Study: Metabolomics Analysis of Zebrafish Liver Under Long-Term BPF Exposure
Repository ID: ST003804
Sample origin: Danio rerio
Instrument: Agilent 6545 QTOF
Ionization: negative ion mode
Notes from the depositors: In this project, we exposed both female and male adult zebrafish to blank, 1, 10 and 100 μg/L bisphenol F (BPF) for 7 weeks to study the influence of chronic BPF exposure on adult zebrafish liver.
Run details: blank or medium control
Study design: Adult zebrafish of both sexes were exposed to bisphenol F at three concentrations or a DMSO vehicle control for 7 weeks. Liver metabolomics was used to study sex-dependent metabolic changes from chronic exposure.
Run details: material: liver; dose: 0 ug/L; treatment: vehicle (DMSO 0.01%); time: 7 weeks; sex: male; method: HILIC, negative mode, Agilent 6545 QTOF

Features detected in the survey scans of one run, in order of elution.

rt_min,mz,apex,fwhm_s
5.37,105.9,3.8e2,9
5.37,212.1,3.6e2,9
5.42,157.1,3.6e2,20
5.45,229.1,4.0e2,12
5.45,175.1,4.0e2,10
5.45,169.1,2.8e2,18
5.50,190.0,3.1e2,16
5.52,387.0,3.8e2,4
5.54,191.1,3.5e2,4
5.55,113.0,2.9e2,12
5.55,256.2,2.8e2,12
5.59,123.9,3.1e2,19
5.62,214.1,4.0e2,9
5.62,394.1,4.0e2,4
5.62,360.0,3.9e2,7
5.62,85.0,3.9e2,4
5.62,157.1,3.7e2,15
5.65,120.0,2.9e2,7
5.67,185.0,3.8e2,8
5.69,362.0,2.8e2,7
5.79,157.1,3.5e2,24
5.82,155.0,3.0e2,19
5.82,229.0,2.8e2,15
5.84,293.2,3.7e2,37
5.85,344.1,3.6e2,5
5.85,473.2,3.3e2,12
5.87,463.1,4.2e2,21
5.87,311.2,3.6e2,13
5.89,541.1,3.4e2,5
5.89,282.0,2.9e2,7
5.89,259.1,2.7e2,7
5.92,95.0,3.2e2,10
5.94,201.0,3.6e2,27
5.94,107.0,3.6e2,13
5.95,239.0,3.7e2,14
5.97,169.1,3.2e2,12
5.99,85.0,4.5e2,7
6.02,173.0,3.3e2,27
6.03,175.1,3.9e2,6
6.05,115.1,4.4e2,42
